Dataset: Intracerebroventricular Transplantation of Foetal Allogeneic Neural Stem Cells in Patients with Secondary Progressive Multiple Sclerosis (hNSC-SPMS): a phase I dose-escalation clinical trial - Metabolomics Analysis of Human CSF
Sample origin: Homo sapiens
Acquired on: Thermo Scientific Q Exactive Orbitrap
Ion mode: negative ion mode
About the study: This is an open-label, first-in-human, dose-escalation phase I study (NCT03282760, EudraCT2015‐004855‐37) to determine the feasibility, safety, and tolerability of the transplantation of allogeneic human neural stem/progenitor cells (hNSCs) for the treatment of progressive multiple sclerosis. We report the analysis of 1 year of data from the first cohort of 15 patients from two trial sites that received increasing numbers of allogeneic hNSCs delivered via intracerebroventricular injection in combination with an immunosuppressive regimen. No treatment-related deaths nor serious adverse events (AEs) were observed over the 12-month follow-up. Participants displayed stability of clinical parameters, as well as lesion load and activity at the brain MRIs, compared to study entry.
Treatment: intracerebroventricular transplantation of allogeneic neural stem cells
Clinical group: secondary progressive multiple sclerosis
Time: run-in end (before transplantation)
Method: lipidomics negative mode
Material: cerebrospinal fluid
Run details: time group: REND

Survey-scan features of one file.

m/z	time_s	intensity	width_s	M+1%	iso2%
478.253	92	1.5e4	8	-	-
222.114	92	1.1e4	4	-	-
429.301	93	2.5e4	3	-	-
242.873	93	1.7e4	15	-	-
215.140	93	1.0e4	4	-	-
128.034	93	1.0e4	14	-	-
200.903	93	7.8e3	5	-	-
241.156	93	1.9e4	28	-	-
206.996	93	1.8e4	4	-	-
204.940	93	1.5e4	18	-	-
249.135	93	1.5e4	21	-	-
229.144	93	1.3e4	8	-	-
198.905	93	1.2e4	7	-	-
268.167	93	1.1e4	8	-	-
333.138	93	1.1e4	4	-	-
145.086	93	9.6e3	8	-	-
129.091	93	7.5e3	3	-	-
211.133	94	2.9e4	30	-	-
360.048	94	1.8e4	5	-	-
359.013	94	1.3e4	4	-	-
203.904	94	1.2e4	4	-	-
185.081	94	1.2e4	7	-	-
174.860	94	1.1e4	8	-	-
231.090	94	9.4e3	3	-	-
233.129	94	1.7e4	27	-	-
264.135	94	1.6e4	26	-	-
302.023	94	1.4e4	5	-	-
228.966	94	1.3e4	5	-	-
243.135	94	1.1e4	9	-	-
253.866	94	9.2e3	8	-	-
215.165	94	6.9e3	4	-	-
235.109	95	9.6e3	3	-	-
206.906	95	9.3e3	5	-	-
224.103	95	8.9e3	2	-	-
282.146	95	8.8e3	8	-	-
250.867	95	7.7e3	3	-	-
277.156	95	1.1e4	11	-	-
297.182	95	8.0e3	4	-	-
214.098	96	1.2e4	8	-	-
218.093	96	1.0e4	7	-	-
202.098	96	2.6e4	51	-	-
256.866	96	1.4e4	13	-	-
306.182	96	1.0e4	2	-	-
172.142	96	1.0e4	6	-	-
198.941	96	7.7e3	5	-	-
320.198	96	1.0e4	2	-	-
206.118	96	7.9e3	3	-	-
211.108	97	5.9e4	60	-	-
223.082	97	1.5e4	4	-	-
431.123	97	8.8e3	6	-	-
191.128	97	1.4e4	20	-	-
171.066	97	1.0e4	8	-	-
169.016	97	7.0e3	3	-	-
211.170	98	1.2e4	7	-	-
278.188	98	8.9e3	6	-	-
199.097	98	8.6e3	8	-	-
173.081	98	8.5e3	8	-	-
311.063	98	8.4e3	5	-	-
341.208	98	1.1e4	11	-	-
226.156	98	1.0e4	4	-	-
159.055	98	1.0e4	3	-	-
253.120	98	9.8e3	4	-	-
244.155	98	9.3e3	6	-	-
166.061	98	7.2e3	4	-	-
307.192	99	3.7e4	5	24	-
301.145	99	1.1e4	6	-	-
302.081	99	1.3e4	3	-	-
187.133	99	1.0e4	8	-	-
257.176	99	1.4e4	9	-	-
277.167	99	1.1e4	9	-	-
175.097	100	7.8e3	2	-	-
158.126	100	7.8e3	6	-	-
143.045	100	6.2e4	45	-	-
266.151	100	2.6e4	25	-	-
175.133	100	1.3e4	9	-	-
140.082	100	1.3e4	15	-	-
167.118	100	1.0e4	8	-	-
236.971	100	8.7e3	8	-	-
135.047	101	6.6e4	5	15	-
173.024	101	2.8e4	4	-	-
254.151	101	1.5e4	13	-	-
313.658	101	1.5e4	3	-	-
297.583	101	1.4e4	3	-	-
472.963	101	1.1e4	2	-	-
146.965	101	8.9e4	41	-	-
159.946	101	5.7e4	6	-	-
317.072	101	5.5e4	5	-	-
332.052	101	5.4e4	3	-	-
395.069	101	5.2e4	3	32	-
317.054	101	4.9e4	6	-	-
333.049	101	3.8e4	4	-	-
367.213	101	2.1e4	3	-	-
349.056	101	1.9e4	2	-	-
279.164	101	1.5e4	4	-	-
498.094	101	1.4e4	21	-	-
474.963	101	1.4e4	5	-	-
146.024	101	1.3e4	12	-	-
426.023	101	1.3e4	4	-	-
359.084	101	1.2e4	5	-	-
264.983	101	1.2e4	2	-	-
283.192	101	1.1e4	6	-	-
158.859	101	1.1e4	5	-	-
241.003	101	1.4e4	5	-	-
417.323	101	1.1e4	9	-	-
226.987	101	1.1e4	3	-	-
237.044	102	1.5e4	18	-	-
163.060	102	9.8e3	2	-	-
273.136	102	9.6e3	13	-	-
171.066	102	9.5e3	4	-	-
162.019	102	9.5e3	8	-	-
234.158	102	1.5e4	5	-	-
184.108	102	1.2e4	5	-	-
526.253	103	2.1e4	11	-	-
238.990	103	1.0e4	6	-	-
160.935	103	7.8e3	2	-	-
270.252	103	1.4e4	19	-	-
185.081	103	1.1e4	2	-	-
171.077	103	1.1e4	16	-	-
247.120	103	1.1e4	8	-	-
274.157	103	1.0e4	4	-	-
478.253	103	1.0e4	9	-	-
199.097	103	8.1e3	2	-	-
247.170	104	1.5e4	6	-	-
183.138	104	1.1e4	3	-	-
525.250	104	5.6e4	18	-	-
449.174	104	1.7e4	3	-	-
134.893	104	1.6e4	38	-	-
313.165	104	1.3e4	16	-	-
353.200	104	1.3e4	4	-	-
159.102	104	1.1e4	9	-	-
351.016	104	1.0e4	3	-	-
193.109	104	1.0e4	7	-	-
306.182	104	9.4e3	8	-	-
235.109	104	9.0e3	2	-	-
155.070	104	8.9e3	5	-	-
173.081	104	8.9e3	6	-	-
185.129	104	8.2e3	6	-	-
225.149	105	1.1e4	18	-	-
194.981	105	9.5e3	6	-	-
302.023	105	1.4e4	8	-	-
229.144	105	1.2e4	14	-	-
433.067	105	1.0e4	3	-	-
397.227	105	8.8e3	2	-	-
395.244	105	3.9e4	5	26	-
583.257	105	1.2e4	3	-	-
175.097	105	1.0e4	4	-	-
219.125	105	8.8e3	8	-	-
231.125	106	1.3e4	13	-	-
257.176	106	1.1e4	15	-	-
239.201	106	9.8e3	5	-	-
237.161	106	8.3e3	7	-	-
209.030	107	9.9e4	4	-	-
286.064	107	6.3e4	6	-	-
381.071	107	5.6e4	4	31	19
287.062	107	5.5e4	4	-	-
239.446	107	5.0e4	3	-	-
223.376	107	4.8e4	4	-	-
238.671	107	2.8e4	3	-	-
168.019	107	2.6e4	6	-	-
222.683	107	2.3e4	3	-	-
299.622	107	1.9e4	3	-	-
297.583	107	1.6e4	5	-	-
152.967	107	1.6e4	5	-	-
169.016	107	1.6e4	8	-	-
195.014	107	1.5e4	5	-	-
359.013	107	1.3e4	9	-	-
400.945	107	1.2e4	3	-	-
210.030	107	1.0e4	2	-	-
142.050	107	9.8e3	8	-	-
145.076	107	9.5e3	6	-	-
287.152	107	1.3e4	25	-	-
367.056	107	1.1e4	3	-	-
240.161	107	1.1e4	8	-	-
243.060	107	1.0e4	3	-	-
189.113	107	9.2e3	8	-	-
226.108	107	1.4e4	15	-	-
263.140	107	1.2e4	20	-	-
248.080	108	1.1e4	6	-	-
168.113	108	1.0e4	17	-	-
421.227	108	4.7e4	3	-	-
719.344	108	1.2e4	4	-	-
596.121	108	1.1e4	3	-	-
179.118	108	1.0e4	16	-	-
200.082	108	9.2e3	3	-	-
235.109	108	8.5e3	4	-	-
201.061	109	3.2e4	44	-	-
209.093	109	1.8e4	42	-	-
178.087	109	1.3e4	27	-	-
292.167	109	1.1e4	3	-	-
159.055	109	1.1e4	6	-	-
277.156	109	1.0e4	6	-	-
239.165	109	9.5e3	3	-	-
278.151	109	9.1e3	3	-	-
377.004	110	9.0e4	4	25	19
304.965	110	1.8e4	4	-	-
218.093	110	1.0e4	3	-	-
524.135	110	1.0e4	2	-	-
333.138	110	2.9e4	7	-	-
240.135	110	1.2e4	3	-	-
202.144	110	1.1e4	5	-	-
